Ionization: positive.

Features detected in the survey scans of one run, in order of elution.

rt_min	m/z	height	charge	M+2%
17.50	550.541	3.1e1	-	-
17.50	512.516	2.2e1	-	-
17.50	215.131	2.0e1	-	-
17.50	555.466	1.7e1	-	-
17.50	544.497	1.5e1	-	-
17.50	647.624	2.8e1	-	-
17.50	626.664	2.0e1	-	-
17.50	597.519	1.9e1	-	-
17.50	673.640	1.8e1	-	-
17.50	498.511	1.8e1	-	-
17.50	697.659	1.7e1	-	-
17.51	603.550	3.9e1	-	-
17.51	588.546	2.8e1	-	-
17.51	669.629	2.4e1	-	-
17.51	520.490	2.2e1	-	-
17.51	680.683	2.1e1	-	-
17.51	136.024	1.0e1	-	-
17.51	362.929	9.3e0	-	-
17.52	590.566	4.3e1	-	-
17.52	633.595	3.4e1	-	-
17.52	602.556	3.2e1	-	-
17.52	562.548	3.1e1	-	-
17.52	661.643	2.6e1	-	-
17.52	569.586	2.3e1	-	-
17.52	573.509	2.0e1	-	-
17.52	530.475	1.3e1	-	-
17.52	513.416	7.1e0	-	-
17.53	660.642	3.7e1	-	-
17.53	640.564	1.6e1	-	-
17.53	365.896	1.0e1	-	-
17.53	111.020	1.0e1	-	-
17.54	672.647	3.0e1	-	-
17.54	690.679	2.8e1	-	-
17.55	554.561	3.9e1	-	-
17.55	540.555	3.2e1	-	-
17.55	136.029	1.2e1	-	-
17.56	568.590	4.2e1	-	-
17.56	619.586	3.3e1	-	-
17.56	602.567	2.8e1	-	-
17.56	718.730	1.9e1	-	-
17.56	558.507	1.4e1	-	-
17.56	618.595	4.7e1	-	-
17.56	582.592	4.1e1	-	-
17.56	563.534	2.5e1	-	-
17.56	259.158	1.3e1	-	-
17.56	173.075	9.1e0	-	-
17.57	652.665	3.2e1	-	-
17.57	603.562	3.0e1	-	-
17.57	526.544	2.2e1	-	-
17.57	574.534	2.2e1	-	-
17.57	215.128	2.2e1	-	-
17.57	565.571	2.1e1	-	-
17.57	689.676	2.0e1	-	-
17.57	557.473	1.6e1	-	-
17.57	197.980	1.2e1	-	-
17.58	603.554	3.4e1	-	-
17.58	704.694	2.7e1	-	-
17.58	811.689	1.4e1	-	-
17.59	664.665	5.2e1	-	-
17.60	606.590	5.0e1	-	-
17.60	646.631	3.5e1	-	-
17.60	662.667	3.2e1	-	-
17.60	145.990	3.0e1	-	-
17.60	658.633	2.7e1	-	-
17.60	508.488	1.4e1	-	-
17.60	406.334	1.3e1	-	-
17.60	170.099	1.2e1	-	-
17.61	604.586	4.8e1	-	-
17.61	732.730	2.1e1	-	-
17.61	671.621	2.1e1	-	-
17.61	232.013	1.3e1	-	-
17.62	129.991	2.8e1	-	-
17.62	535.490	2.3e1	-	-
17.62	507.473	1.2e1	-	-
17.63	692.708	4.3e1	-	-
17.63	469.930	3.1e1	-	-
17.63	560.517	2.6e1	-	-
17.64	566.890	4.9e1	-	-
17.64	590.567	4.2e1	-	-
17.64	634.879	3.2e1	-	-
17.64	542.565	1.5e1	-	-
17.65	634.621	4.9e1	-	-
17.65	666.832	2.8e1	-	-
17.65	555.582	1.6e1	-	-
17.66	591.565	2.8e1	-	-
17.66	635.632	2.6e1	-	-
17.66	537.920	2.2e1	-	-
17.66	556.586	1.7e1	-	-
17.67	629.579	4.1e1	-	-
17.67	672.634	3.1e1	-	-
17.67	548.516	2.4e1	-	-
17.67	651.663	2.2e1	-	-
17.67	406.331	1.6e1	-	-
17.67	663.488	1.3e1	-	-
17.67	754.734	1.0e1	-	-
17.67	362.932	4.8e1	-	-
17.67	616.579	4.2e1	-	-
17.67	595.598	4.0e1	-	-
17.67	197.986	1.3e1	-	-
17.68	618.582	4.8e1	-	-
17.68	609.470	4.0e1	-	-
17.68	658.627	3.3e1	-	-
17.68	647.620	3.0e1	-	-
17.68	628.564	2.8e1	-	-
17.68	539.546	2.2e1	-	-
17.68	626.563	2.1e1	-	-
17.68	520.491	1.7e1	-	-
17.68	519.460	1.7e1	-	-
17.69	581.585	3.2e1	-	-
17.69	530.841	2.2e1	-	-
17.69	535.497	1.9e1	-	-
17.69	667.585	1.6e1	-	-
17.69	102.087	1.2e1	-	-
17.69	441.324	1.0e1	-	-
17.70	588.540	3.9e1	-	-
17.70	706.706	2.8e1	-	-
17.70	600.538	2.6e1	-	-
17.70	612.590	2.6e1	-	-
17.70	561.529	2.4e1	-	-
17.70	681.622	1.8e1	-	-
17.70	766.726	1.6e1	-	-
17.70	597.492	1.4e1	-	-
17.71	620.619	5.3e1	-	-
17.71	670.628	2.9e1	-	-
17.71	611.642	2.0e1	-	-
17.71	782.751	1.1e1	-	-
17.71	689.547	1.0e1	-	-
17.72	564.547	4.5e1	-	-
17.72	536.518	3.6e1	-	-
17.72	565.548	3.0e1	-	-
17.72	702.869	1.8e1	-	-
17.72	604.581	4.5e1	-	-
17.72	574.533	3.1e1	-	-
17.72	643.586	3.0e1	-	-
17.72	585.514	2.4e1	-	-
17.72	760.755	2.0e1	-	-
17.72	572.514	1.9e1	-	-
17.73	630.595	4.4e1	-	-
17.73	674.654	3.8e1	-	-
17.73	577.544	3.2e1	-	-
17.73	718.682	2.7e1	-	-
17.73	528.557	1.6e1	-	-
17.73	496.493	1.5e1	-	-
17.73	742.749	1.2e1	-	-
17.73	157.087	1.0e1	-	-
17.74	654.599	2.1e1	-	-
17.74	217.108	2.0e1	-	-
17.74	695.672	1.9e1	-	-
17.74	605.904	1.6e1	-	-
17.75	624.633	4.5e1	-	-
17.75	566.563	4.4e1	-	-
17.75	554.553	4.1e1	-	-
17.75	631.588	3.5e1	-	-
17.75	536.524	3.1e1	-	-
17.75	549.508	2.5e1	-	-
17.75	215.127	2.2e1	-	-
17.75	655.581	1.9e1	-	-
17.75	584.622	1.7e1	-	-
17.76	607.591	4.2e1	-	-
17.76	619.595	3.5e1	-	-
17.76	684.648	2.5e1	-	-
17.76	547.493	2.3e1	-	-
17.76	149.937	1.4e1	-	-
17.77	620.610	5.2e1	-	-
17.77	650.652	4.9e1	-	-
17.77	592.577	4.8e1	-	-
17.77	632.616	4.6e1	-	-
17.77	568.584	4.0e1	-	-
17.77	642.592	3.2e1	-	-
17.77	686.647	2.2e1	-	-
17.77	600.528	2.0e1	-	-
17.78	552.558	5.3e1	-	-
17.78	338.339	5.1e1	-	-
17.78	602.563	4.9e1	-	-
17.78	145.989	3.5e1	-	-
17.78	603.567	3.4e1	-	-
17.78	617.585	3.3e1	-	-
17.78	521.492	3.1e1	-	-
17.78	613.543	2.2e1	-	-
17.78	468.452	1.0e1	-	-
17.78	644.627	3.0e1	-	-
17.78	638.676	2.3e1	-	-
17.78	124.085	1.0e1	-	-
17.81	637.675	2.9e1	-	-
17.81	687.688	1.9e1	-	-
17.83	260.890	4.8e1	-	-
17.83	117.961	4.7e1	-	-
17.83	183.972	3.6e1	-	-
17.83	420.796	4.2e1	-	-
17.83	126.965	3.4e1	-	-
17.83	124.964	2.8e1	-	-
17.84	159.967	4.5e1	-	-
17.84	420.786	3.3e1	-	-
17.84	539.207	2.0e1	-	-
17.86	139.468	1.5e1	-	-
17.87	156.971	4.2e1	-	-
17.88	370.841	4.4e1	-	-
17.88	130.013	1.1e1	-	-
17.89	354.825	3.0e1	-	-
17.89	293.860	3.7e1	-	-
17.89	348.791	1.5e1	-	-
17.89	490.824	1.5e1	-	-
17.90	376.801	1.1e1	-	-
17.91	130.007	1.3e1	-	-
17.92	301.893	2.6e1	-	-
17.93	117.937	2.6e1	-	-
17.93	294.860	1.8e1	-	-
17.93	136.464	1.4e1	-	-
17.93	537.722	8.0e0	-	-
17.94	109.022	2.4e1	-	-
17.94	102.508	7.1e0	-	-
17.94	176.974	2.0e1	-	-
17.94	642.639	9.6e0	-	-
17.95	110.521	3.7e1	-	-
17.95	146.980	2.3e1	-	-
17.95	138.991	1.9e1	-	-
17.96	199.988	2.5e1	-	-
17.97	275.896	4.5e1	-	-
17.97	512.827	3.9e1	-	-
17.97	148.474	1.7e1	-	-
17.97	410.803	1.1e1	-	-
17.98	156.969	5.4e1	-	-
17.98	244.877	2.0e1	-	-
17.98	117.966	1.3e1	-	-
17.98	108.961	8.1e0	-	-
17.99	102.510	7.1e0	-	-
17.99	304.893	4.4e1	-	-
18.00	137.992	2.3e1	-	-
18.00	131.968	1.8e1	-	-
18.00	434.720	1.1e1	-	-
18.00	358.817	9.7e0	-	-
18.00	261.890	7.1e0	-	-
18.01	525.725	2.2e1	-	-
18.01	217.864	1.9e1	-	-
18.01	238.373	1.4e1	-	-
18.01	479.723	1.2e1	-	-
18.01	464.728	1.0e1	-	-
18.02	480.724	3.4e1	-	-
18.02	131.976	2.1e1	-	-
18.02	126.968	1.8e1	-	-
18.02	295.892	1.8e1	-	-
18.02	171.005	6.1e0	-	-
18.03	285.894	2.6e1	-	-
18.04	244.870	3.3e1	-	-
18.04	509.731	2.8e1	-	-
18.04	152.997	1.7e1	-	-
18.05	256.888	3.4e1	-	-
18.05	117.938	2.3e1	-	-
18.05	129.957	1.5e1	-	-
18.05	234.943	8.1e0	-	-
18.05	495.827	6.7e0	-	-
18.05	131.971	1.9e1	-	-
18.06	115.972	3.9e1	-	-
18.06	247.870	1.9e1	-	-
18.06	127.454	1.1e1	-	-
18.06	108.970	7.6e0	-	-
18.07	478.728	1.4e1	-	-
18.08	271.894	1.0e1	-	-
18.10	110.519	2.2e1	-	-
18.10	291.878	1.5e1	-	-
18.10	509.724	3.5e1	-	-
18.10	435.722	9.1e0	-	-
18.11	241.886	4.0e1	-	-
18.11	176.978	1.4e1	-	-
18.11	435.736	8.1e0	-	-
18.12	143.963	4.4e1	-	-
18.12	111.520	1.0e1	-	-
18.12	165.989	7.1e0	-	-
18.13	112.961	3.7e1	-	-
18.13	127.460	1.0e1	-	-
18.14	156.968	2.4e1	-	-
18.14	131.979	1.6e1	-	-
18.15	140.960	2.2e1	-	-
18.16	193.926	1.7e1	1	-
18.16	597.647	1.1e1	-	-
18.16	218.870	1.1e1	-	-
18.17	115.969	4.1e1	-	-
18.17	303.890	3.6e1	-	-
18.18	512.840	1.8e1	-	-
18.18	149.953	1.5e1	-	-
18.18	242.889	1.0e1	-	-
18.18	131.933	1.0e1	-	-
18.18	117.966	9.4e0	-	-
18.18	364.788	8.4e0	-	-
18.18	248.860	8.1e0	-	-
18.19	276.898	2.6e1	-	-
18.20	125.978	7.1e0	-	-
18.22	318.802	2.1e1	-	-
18.24	129.954	9.1e0	-	-
18.25	184.980	1.6e1	-	-
18.25	158.005	9.1e0	-	-
18.27	242.898	8.1e0	-	-
18.27	276.903	2.0e1	-	-
18.27	153.952	7.1e0	-	-
18.30	117.939	2.5e1	-	-
18.30	140.957	1.4e1	-	-
18.30	244.874	1.1e1	-	-
18.30	334.864	7.1e0	-	-
18.31	159.970	4.4e1	-	-
18.31	145.940	3.6e1	-	-
18.31	262.865	1.2e1	-	-
18.32	154.994	3.0e1	-	-
18.33	138.976	9.4e0	-	-
18.33	112.012	7.0e0	-	-
18.35	363.797	2.6e1	-	-
18.38	112.958	1.9e1	-	-
18.38	140.959	1.1e1	-	-
18.38	275.884	8.1e0	-	-
18.39	100.509	8.1e0	-	-
18.40	182.982	5.4e1	-	-
18.40	420.790	7.1e0	-	-
18.41	310.862	7.1e0	-	-
18.42	303.887	1.3e1	-	-
18.42	235.874	1.0e1	-	-
18.43	142.964	4.5e1	-	-
18.43	100.938	8.1e0	-	-
18.43	153.947	7.1e0	-	-
18.44	217.858	7.1e0	-	-
18.45	111.026	1.1e1	-	-
18.46	453.797	1.2e1	-	-
18.49	142.962	4.5e1	-	-
18.50	107.954	1.1e1	-	-
18.50	125.969	7.1e0	-	-
18.54	276.895	1.2e1	-	-
18.54	193.919	1.0e1	-	-
18.54	129.960	6.4e0	-	-
18.55	100.932	1.1e1	-	-
18.56	158.005	9.1e0	-	-
18.57	149.960	1.0e1	-	-
18.62	182.989	2.2e1	-	-
18.62	303.877	1.4e1	-	-
18.63	246.867	2.2e1	-	-
18.65	145.935	4.2e1	-	-
18.65	135.949	2.0e1	-	-
18.68	115.969	1.1e1	-	-
18.71	263.866	1.4e1	-	-
18.72	146.941	1.9e1	-	-
18.73	142.964	3.5e1	-	-
18.73	246.868	2.6e1	-	-
18.74	235.884	9.1e0	-	-
18.74	141.000	8.1e0	-	-
18.75	114.969	1.9e1	-	-
18.75	163.950	9.1e0	-	-
18.75	244.882	7.1e0	-	-
18.75	146.973	7.0e0	-	-
18.76	159.967	1.6e1	-	-
18.76	128.957	4.1e1	-	-
18.76	143.961	3.7e1	-	-
18.77	195.920	7.1e0	-	-
18.79	100.938	1.3e1	-	-
18.79	193.927	1.0e1	-	-
18.82	408.793	1.4e1	-	-
18.83	135.950	2.7e1	-	-
18.83	154.969	1.4e1	-	-
18.83	100.935	1.4e1	-	-
18.87	163.943	2.1e1	-	-
18.87	107.953	1.7e1	-	-
18.87	111.965	9.1e0	-	-
18.87	117.938	3.5e1	-	-
18.87	408.786	1.0e1	-	-
18.92	182.976	1.2e1	-	-
18.93	142.968	2.1e1	-	-
18.94	275.891	9.1e0	-	-
18.95	135.946	2.8e1	-	-
18.95	184.999	7.1e0	-	-
18.96	114.967	1.2e1	-	-
18.97	149.953	8.1e0	-	-
18.97	195.910	7.1e0	-	-
18.98	186.963	2.8e1	-	-
19.00	118.945	4.2e1	-	-
19.00	142.966	2.2e1	-	-
19.01	140.961	1.0e1	-	-
19.09	258.894	1.9e1	-	-
19.10	117.937	3.2e1	-	-
19.10	107.951	1.4e1	-	-
19.12	139.971	1.4e1	-	-
19.16	142.964	1.8e1	-	-
19.17	128.953	3.0e1	-	-
19.17	146.943	1.6e1	-	-
19.19	145.936	4.0e1	-	-
19.20	130.970	3.2e1	-	-
19.20	453.789	1.2e1	-	-
19.20	100.938	9.1e0	-	-
19.23	107.953	1.8e1	-	-
19.24	195.915	7.1e0	-	-
19.26	163.938	1.6e1	-	-
19.29	146.932	1.6e1	-	-
19.31	113.965	4.6e1	-	-
19.31	146.942	1.1e1	-	-
19.35	117.942	2.4e1	-	-
19.35	186.959	2.0e1	-	-
19.36	139.967	1.3e1	-	-
19.37	117.935	3.0e1	-	-
19.37	146.937	1.3e1	-	-
